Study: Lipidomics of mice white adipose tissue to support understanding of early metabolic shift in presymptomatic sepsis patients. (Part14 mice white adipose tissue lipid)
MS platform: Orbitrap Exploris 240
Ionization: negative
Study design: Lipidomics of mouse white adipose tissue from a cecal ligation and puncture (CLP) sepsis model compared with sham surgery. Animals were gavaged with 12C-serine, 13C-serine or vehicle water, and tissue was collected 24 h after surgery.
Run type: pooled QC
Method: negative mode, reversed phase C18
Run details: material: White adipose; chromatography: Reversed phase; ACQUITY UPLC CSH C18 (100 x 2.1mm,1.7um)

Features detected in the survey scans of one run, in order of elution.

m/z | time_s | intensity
1015.084 | 343 | 6.5e5
1055.129 | 343 | 5.9e5
1013.088 | 345 | 4.9e5
883.534 | 346 | 2.8e6
874.560 | 346 | 4.7e5
653.088 | 346 | 4.1e5
808.137 | 346 | 4.0e5
807.137 | 346 | 3.7e5
848.040 | 347 | 3.4e6
840.009 | 347 | 3.3e6
838.011 | 347 | 2.7e6
857.131 | 347 | 2.2e6
870.001 | 347 | 1.8e6
894.086 | 347 | 1.7e6
779.116 | 347 | 1.6e6
868.003 | 347 | 1.6e6
893.089 | 347 | 1.5e6
859.113 | 347 | 1.4e6
902.113 | 347 | 9.9e5
829.980 | 347 | 8.5e5
793.136 | 347 | 7.7e5
862.100 | 347 | 6.2e5
827.983 | 347 | 6.2e5
929.967 | 347 | 5.8e5
670.121 | 347 | 3.4e5
858.069 | 347 | 1.4e6
948.025 | 347 | 6.1e5
922.077 | 347 | 4.3e5
760.492 | 347 | 3.3e5
727.108 | 348 | 1.7e6
853.137 | 348 | 9.2e5
937.998 | 348 | 8.7e5
919.075 | 348 | 7.6e5
801.120 | 348 | 4.4e5
747.117 | 349 | 1.9e6
952.050 | 349 | 1.3e6
655.067 | 349 | 1.3e6
944.020 | 349 | 1.1e6
824.544 | 349 | 9.8e5
656.068 | 349 | 9.5e5
880.154 | 349 | 8.7e5
962.080 | 349 | 7.2e5
979.129 | 349 | 7.2e5
943.025 | 349 | 7.1e5
988.028 | 349 | 5.6e5
992.024 | 349 | 4.6e5
927.969 | 349 | 4.3e5
979.997 | 349 | 4.3e5
669.120 | 349 | 4.1e5
942.024 | 349 | 7.1e5
806.534 | 349 | 5.2e5
877.145 | 351 | 1.3e6
595.101 | 351 | 3.6e5
1053.132 | 351 | 3.4e5
965.156 | 352 | 7.0e5
964.077 | 352 | 6.3e5
1066.026 | 352 | 5.8e5
1026.062 | 352 | 5.5e5
1055.129 | 352 | 4.3e5
929.132 | 353 | 3.8e6
849.111 | 353 | 3.2e6
821.114 | 353 | 1.0e6
731.064 | 353 | 5.7e5
952.140 | 353 | 5.4e5
1064.027 | 353 | 4.3e5
1055.995 | 353 | 3.6e5
876.147 | 353 | 1.7e6
983.051 | 353 | 7.6e5
680.466 | 353 | 5.1e5
1016.025 | 353 | 3.3e5
235.926 | 354 | 4.4e5
798.102 | 355 | 1.1e6
741.154 | 355 | 3.5e5
778.045 | 355 | 3.2e6
788.073 | 355 | 2.6e6
770.013 | 355 | 1.0e6
882.057 | 355 | 8.9e5
768.015 | 355 | 8.4e5
1352.249 | 355 | 4.4e5
733.550 | 355 | 3.6e5
893.089 | 356 | 9.7e5
894.087 | 357 | 1.2e6
902.112 | 357 | 7.6e5
914.010 | 359 | 3.4e5
785.111 | 360 | 8.2e5
892.012 | 360 | 5.6e5
905.113 | 360 | 5.0e5
808.134 | 360 | 3.5e6
671.099 | 360 | 2.1e6
873.998 | 360 | 1.8e6
811.128 | 360 | 8.1e5
815.140 | 360 | 7.9e5
653.086 | 360 | 7.9e5
905.977 | 360 | 7.5e5
816.142 | 360 | 6.9e5
891.009 | 360 | 6.1e5
833.034 | 360 | 5.9e5
903.981 | 360 | 4.3e5
826.062 | 360 | 4.2e5
929.017 | 360 | 3.9e5
930.014 | 360 | 3.7e5
916.009 | 360 | 3.6e5
831.113 | 361 | 8.3e5
893.009 | 361 | 5.5e5
928.015 | 361 | 4.0e5
790.050 | 361 | 3.7e5
802.124 | 362 | 6.7e5
876.039 | 362 | 6.0e5
828.154 | 362 | 4.4e5
888.061 | 362 | 3.3e6
872.999 | 362 | 3.1e6
800.544 | 362 | 1.3e6
866.008 | 362 | 7.8e5
904.982 | 362 | 3.7e5
750.134 | 362 | 3.6e5
884.025 | 363 | 5.6e5
906.978 | 363 | 4.3e5
907.975 | 363 | 4.3e5
1090.014 | 364 | 5.8e5
1079.984 | 364 | 5.1e5
1077.985 | 364 | 3.8e5
844.014 | 365 | 8.7e5
1088.016 | 365 | 5.0e5
1069.098 | 365 | 3.6e5
856.040 | 366 | 3.6e6
864.070 | 366 | 3.6e6
854.042 | 366 | 2.9e6
874.100 | 366 | 1.5e6
846.011 | 366 | 1.2e6
817.150 | 366 | 7.7e5
888.151 | 366 | 4.1e5
746.168 | 366 | 2.2e6
719.149 | 367 | 3.7e6
968.101 | 367 | 3.2e6
786.507 | 367 | 4.5e5
773.205 | 368 | 1.8e6
978.131 | 368 | 1.7e6
850.562 | 368 | 1.4e6
668.142 | 368 | 6.0e5
713.145 | 368 | 2.1e6
639.126 | 368 | 1.8e6
567.088 | 368 | 1.1e6
669.120 | 368 | 1.0e6
667.140 | 368 | 6.0e5
824.546 | 369 | 9.8e5
653.087 | 369 | 5.2e5
946.203 | 370 | 1.3e6
876.150 | 370 | 9.1e5
201.071 | 370 | 8.6e5
850.112 | 370 | 4.6e5
957.073 | 370 | 3.2e6
945.203 | 370 | 1.1e6
996.045 | 370 | 9.9e5
298.047 | 371 | 3.6e6
895.206 | 371 | 3.4e6
203.074 | 371 | 1.6e6
913.191 | 371 | 1.0e6
325.184 | 371 | 1.0e6
774.530 | 371 | 9.6e5
581.140 | 371 | 9.0e5
219.807 | 371 | 8.1e5
879.327 | 372 | 2.4e6
857.205 | 372 | 9.0e5
1018.087 | 372 | 8.5e5
219.557 | 372 | 7.7e5
1016.087 | 372 | 7.7e5
921.103 | 372 | 7.1e5
219.301 | 372 | 7.1e5
219.801 | 372 | 5.4e5
299.044 | 372 | 2.5e6
951.178 | 372 | 2.0e6
931.135 | 372 | 1.9e6
317.072 | 372 | 1.7e6
655.158 | 372 | 1.7e6
994.048 | 372 | 1.2e6
219.308 | 372 | 1.1e6
993.053 | 372 | 8.0e5
912.196 | 372 | 7.8e5
849.113 | 372 | 7.7e5
896.205 | 373 | 3.4e6
902.216 | 373 | 1.5e6
243.053 | 373 | 1.4e6
880.103 | 373 | 1.3e6
315.058 | 373 | 7.6e5
922.104 | 373 | 7.2e5
227.022 | 373 | 6.5e5
807.101 | 373 | 1.4e6
992.048 | 373 | 7.7e5
803.197 | 375 | 1.6e6
763.560 | 375 | 1.4e6
863.162 | 375 | 2.2e6
804.195 | 375 | 1.3e6
952.176 | 375 | 7.6e5
1008.147 | 375 | 5.0e5
720.489 | 375 | 4.9e5
967.104 | 376 | 2.8e6
976.135 | 376 | 2.8e6
961.072 | 376 | 1.9e6
970.098 | 376 | 1.7e6
979.132 | 376 | 9.5e5
1007.147 | 376 | 4.1e5
782.535 | 377 | 7.6e5
929.132 | 377 | 3.9e5
718.481 | 377 | 3.7e6
755.175 | 379 | 1.2e6
725.144 | 379 | 9.4e5
642.125 | 379 | 4.9e5
639.127 | 380 | 2.9e6
831.093 | 380 | 9.0e5
389.076 | 380 | 8.1e5
749.165 | 381 | 1.8e6
567.088 | 381 | 9.1e5
1420.264 | 381 | 6.4e5
766.095 | 381 | 3.9e5
757.173 | 381 | 9.3e5
641.126 | 382 | 1.6e6
417.071 | 382 | 1.3e6
732.091 | 382 | 7.3e5
730.068 | 382 | 7.1e5
593.043 | 382 | 6.7e5
768.190 | 382 | 5.2e5
747.123 | 382 | 5.0e5
805.105 | 383 | 2.4e6
800.544 | 383 | 1.5e6
849.111 | 383 | 1.4e6
756.175 | 383 | 9.7e5
1030.048 | 383 | 8.2e5
775.067 | 383 | 5.7e5
806.194 | 383 | 5.6e5
751.159 | 383 | 5.3e5
826.560 | 383 | 3.1e6
828.094 | 383 | 3.0e6
897.154 | 383 | 2.4e6
871.533 | 383 | 7.5e5
655.068 | 383 | 7.3e5
1029.050 | 383 | 6.3e5
804.104 | 384 | 2.8e6
1020.019 | 384 | 6.8e5
773.067 | 384 | 6.2e5
930.133 | 384 | 5.2e5
994.048 | 384 | 4.4e5
934.126 | 384 | 1.1e6
944.020 | 384 | 1.1e6
853.135 | 384 | 8.7e5
1009.135 | 384 | 6.6e5
932.141 | 384 | 5.2e5
827.563 | 385 | 1.5e6
855.133 | 385 | 7.2e5
1028.049 | 385 | 7.1e5
1018.021 | 385 | 3.9e5
882.152 | 385 | 3.5e5
1022.016 | 385 | 3.5e5
929.132 | 386 | 5.9e5
956.148 | 386 | 3.7e5
878.129 | 386 | 1.1e6
713.146 | 386 | 1.0e6
968.172 | 386 | 1.0e6
570.474 | 386 | 1.0e6
967.173 | 386 | 9.8e5
1007.148 | 386 | 8.0e5
1031.047 | 386 | 5.1e5
1038.079 | 386 | 4.4e5
880.119 | 386 | 4.3e5
560.445 | 386 | 3.9e5
524.468 | 386 | 3.7e5
1094.038 | 386 | 3.6e5
996.044 | 386 | 3.6e5
881.155 | 386 | 3.3e5
868.188 | 387 | 6.8e5
1083.145 | 387 | 4.0e5
235.926 | 387 | 3.3e5
712.492 | 388 | 6.5e5
1104.068 | 388 | 5.4e5
854.135 | 388 | 4.8e5
1102.068 | 388 | 4.3e5
873.159 | 388 | 3.8e5
206.973 | 388 | 1.2e6
769.148 | 388 | 5.9e5
936.126 | 388 | 4.3e5
219.845 | 388 | 3.3e5
952.051 | 389 | 2.0e6
962.077 | 389 | 1.7e6
933.126 | 389 | 1.6e6
788.073 | 389 | 4.6e5
892.085 | 389 | 4.2e5
778.044 | 389 | 4.1e5
942.022 | 390 | 8.2e5
945.020 | 390 | 6.3e5
618.450 | 390 | 5.7e5
947.018 | 390 | 3.4e5
744.496 | 391 | 7.7e5
655.159 | 391 | 3.4e5
774.070 | 392 | 1.1e6
941.160 | 392 | 1.0e6
870.046 | 392 | 5.5e5
869.048 | 392 | 4.9e5
813.033 | 392 | 2.8e6
756.174 | 392 | 1.9e6
724.144 | 392 | 1.7e6
832.043 | 392 | 4.9e5
311.169 | 392 | 4.8e5
777.063 | 392 | 4.7e5
816.071 | 393 | 1.6e6
896.083 | 393 | 6.6e5
897.083 | 393 | 6.5e5
758.171 | 393 | 6.5e5
785.100 | 393 | 4.3e5
842.071 | 393 | 4.2e5
831.093 | 394 | 3.4e6
783.100 | 394 | 8.6e5
203.074 | 394 | 1.9e6
683.249 | 394 | 1.5e6
1420.262 | 394 | 1.4e6
613.130 | 394 | 1.3e6
664.110 | 394 | 9.8e5
767.130 | 394 | 9.2e5
776.067 | 395 | 1.1e6
841.072 | 395 | 8.8e5
768.135 | 395 | 8.2e5
227.495 | 395 | 8.2e5
781.069 | 395 | 6.6e5
823.062 | 395 | 2.9e6
567.089 | 395 | 2.7e6
751.159 | 395 | 2.3e6
817.071 | 395 | 1.1e6
773.144 | 395 | 1.0e6
201.071 | 395 | 1.0e6
661.108 | 396 | 3.7e6
611.132 | 396 | 3.0e6
662.109 | 396 | 2.7e6
663.108 | 396 | 2.1e6
594.042 | 396 | 2.0e6
814.032 | 396 | 1.6e6
826.100 | 396 | 1.3e6
878.076 | 396 | 1.1e6
834.116 | 396 | 1.0e6
690.169 | 396 | 1.0e6
831.044 | 396 | 9.0e5
898.083 | 396 | 6.6e5
755.174 | 397 | 2.4e6
773.069 | 397 | 2.0e6
842.147 | 397 | 1.1e6
843.148 | 397 | 1.0e6
725.144 | 397 | 7.5e5
729.219 | 397 | 7.0e5
754.176 | 397 | 6.1e5
740.546 | 397 | 2.1e6
775.065 | 397 | 1.7e6
757.172 | 397 | 1.3e6
242.943 | 397 | 5.9e5
866.163 | 398 | 5.5e5
832.091 | 399 | 1.4e6
868.047 | 399 | 8.1e5
750.164 | 399 | 7.6e5
800.544 | 399 | 2.2e6
1020.018 | 399 | 6.2e5
784.099 | 399 | 6.0e5
744.495 | 399 | 4.6e5
849.112 | 400 | 1.6e6
821.115 | 400 | 5.6e5
644.465 | 402 | 6.5e5
881.211 | 402 | 6.1e5
569.194 | 403 | 4.7e5
590.197 | 403 | 4.4e5
592.193 | 403 | 4.4e5
745.138 | 403 | 4.3e5
544.193 | 403 | 3.7e5
1067.115 | 403 | 3.6e5
205.840 | 403 | 3.5e5
550.183 | 403 | 1.3e6
215.868 | 403 | 4.5e5
600.225 | 403 | 3.6e5
953.122 | 404 | 2.4e6
877.126 | 404 | 2.1e6
967.174 | 404 | 1.6e6
556.218 | 404 | 1.0e6
240.059 | 404 | 7.0e5
591.329 | 404 | 4.3e5
297.047 | 405 | 1.0e6
1095.218 | 405 | 8.9e5
1097.218 | 405 | 8.0e5
371.066 | 405 | 7.9e5
1070.113 | 405 | 6.7e5
387.097 | 405 | 6.6e5
241.056 | 405 | 5.3e5
224.027 | 405 | 4.7e5
315.075 | 405 | 4.6e5
867.188 | 405 | 3.8e5
869.185 | 405 | 3.6e5
1019.201 | 405 | 3.4e5
1072.113 | 405 | 7.4e5
981.226 | 405 | 3.5e5
976.131 | 406 | 3.1e6
249.978 | 406 | 2.3e6
235.926 | 406 | 2.1e6
352.853 | 406 | 1.2e6
1080.143 | 406 | 6.8e5
239.949 | 406 | 6.6e5
225.897 | 406 | 6.4e5
221.025 | 406 | 5.9e5
